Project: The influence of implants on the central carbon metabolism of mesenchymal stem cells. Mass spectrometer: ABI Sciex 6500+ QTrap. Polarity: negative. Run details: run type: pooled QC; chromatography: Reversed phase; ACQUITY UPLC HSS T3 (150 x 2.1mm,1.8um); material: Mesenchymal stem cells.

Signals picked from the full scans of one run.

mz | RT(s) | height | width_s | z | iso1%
387.300 | 976 | 2.3e3 | 3 | - | -
177.900 | 978 | 9.3e4 | 3 | - | -
205.900 | 979 | 2.0e3 | 3 | - | -
177.900 | 999 | 2.3e3 | 4 | - | -
136.800 | 1005 | 3.7e3 | 3 | - | -
205.900 | 1006 | 1.7e3 | 9 | - | -
136.800 | 1010 | 3.8e4 | 3 | - | -
205.900 | 1020 | 2.3e3 | 6 | - | -
177.900 | 1023 | 1.7e3 | 4 | - | -
78.900 | 1026 | 1.0e3 | 5 | - | -
205.900 | 1031 | 2.0e3 | 4 | - | -
205.900 | 1034 | 2.0e3 | 2 | - | -
136.800 | 1034 | 1.7e3 | 4 | - | -
177.800 | 1038 | 2.3e3 | 2 | - | -
205.900 | 1043 | 2.7e3 | 4 | - | -
136.800 | 1045 | 2.0e3 | 4 | - | -
177.900 | 1048 | 4.3e3 | 2 | - | -
136.800 | 1052 | 2.3e3 | 3 | - | -
78.900 | 1056 | 1.0e3 | 10 | - | -
205.900 | 1056 | 3.0e3 | 3 | - | -
177.900 | 1058 | 1.7e3 | 2 | - | -
232.900 | 1059 | 2.6e4 | 3 | - | -
205.900 | 1061 | 1.7e3 | 4 | - | -
136.800 | 1066 | 2.0e3 | 6 | - | -
78.900 | 1069 | 1.0e3 | 4 | - | -
205.900 | 1075 | 2.3e3 | 2 | - | -
78.900 | 1078 | 1.0e3 | 5 | - | -
177.900 | 1079 | 1.3e3 | 2 | - | -
232.900 | 1080 | 5.2e6 | 3 | - | -
136.800 | 1080 | 2.0e3 | 6 | - | -
205.900 | 1084 | 2.0e3 | 2 | - | -
232.900 | 1088 | 7.2e6 | 4 | - | -
136.800 | 1096 | 1.7e3 | 2 | - | -
78.900 | 1096 | 1.7e3 | 3 | - | -
78.900 | 1102 | 1.3e3 | 1 | - | -
205.900 | 1105 | 1.7e3 | 6 | - | -
136.800 | 1119 | 2.7e3 | 2 | - | -
78.900 | 1120 | 1.3e3 | 5 | - | -
205.900 | 1121 | 2.3e3 | 3 | - | -
78.900 | 1129 | 1.7e3 | 2 | - | -
136.800 | 1135 | 1.3e3 | 8 | - | -
78.900 | 1136 | 1.3e3 | 5 | - | -
136.800 | 1138 | 1.3e3 | 8 | - | -
205.900 | 1140 | 1.7e3 | 4 | - | -
136.800 | 1141 | 2.0e3 | 3 | - | -
232.900 | 1147 | 4.3e3 | 2 | - | -
232.900 | 1165 | 2.0e3 | 2 | - | -
205.900 | 1165 | 2.3e3 | 6 | - | -
78.900 | 1169 | 1.7e3 | 2 | - | -
136.800 | 1170 | 2.7e3 | 2 | - | -
205.900 | 1170 | 2.0e3 | 2 | - | -
232.900 | 1175 | 1.7e3 | 8 | - | -
136.800 | 1179 | 1.0e3 | 3 | - | -
232.900 | 1182 | 2.0e3 | 2 | - | -
205.900 | 1184 | 1.7e3 | 2 | - | -
232.900 | 1187 | 2.7e3 | 5 | - | -
177.900 | 1188 | 1.3e3 | 3 | - | -
232.900 | 1193 | 2.0e3 | 2 | - | -
78.900 | 1203 | 1.3e3 | 2 | - | -
205.900 | 1207 | 2.0e3 | 6 | - | -
232.900 | 1209 | 2.7e3 | 3 | - | -
205.900 | 1216 | 2.0e3 | 3 | - | -
78.900 | 1220 | 1.7e3 | 2 | - | -
136.800 | 1221 | 1.7e3 | 8 | - | -
78.900 | 1225 | 2.0e3 | 3 | - | -
136.800 | 1229 | 1.7e3 | 2 | - | -
205.900 | 1235 | 1.0e3 | 3 | - | -
78.900 | 1238 | 8.7e3 | 3 | - | -
232.900 | 1241 | 7.7e3 | 3 | - | -
136.800 | 1249 | 1.7e3 | 5 | - | -
205.900 | 1250 | 1.3e3 | 4 | - | -
78.900 | 1257 | 5.3e3 | 3 | - | -
205.900 | 1257 | 1.0e3 | 4 | - | -
177.900 | 1261 | 1.0e3 | 5 | - | -
136.800 | 1261 | 1.3e3 | 4 | - | -
205.900 | 1265 | 3.0e3 | 6 | - | -
232.900 | 1267 | 4.3e3 | 4 | - | -
177.900 | 1275 | 1.3e3 | 4 | - | -
232.900 | 1278 | 2.3e3 | 5 | - | -
136.800 | 1279 | 1.0e3 | 5 | - | -
177.900 | 1284 | 2.0e3 | 6 | - | -
205.900 | 1287 | 1.3e3 | 3 | - | -
232.900 | 1289 | 2.7e3 | 6 | - | -
205.900 | 1294 | 1.0e3 | 3 | - | -
78.900 | 1295 | 2.7e3 | 5 | - | -
177.900 | 1295 | 1.7e3 | 6 | - | -
232.900 | 1304 | 3.0e3 | 3 | - | -
205.900 | 1305 | 1.3e3 | 2 | - | -
78.900 | 1307 | 2.7e3 | 8 | - | -
78.900 | 1311 | 2.7e3 | 6 | - | -
78.900 | 1314 | 2.7e3 | 6 | - | -
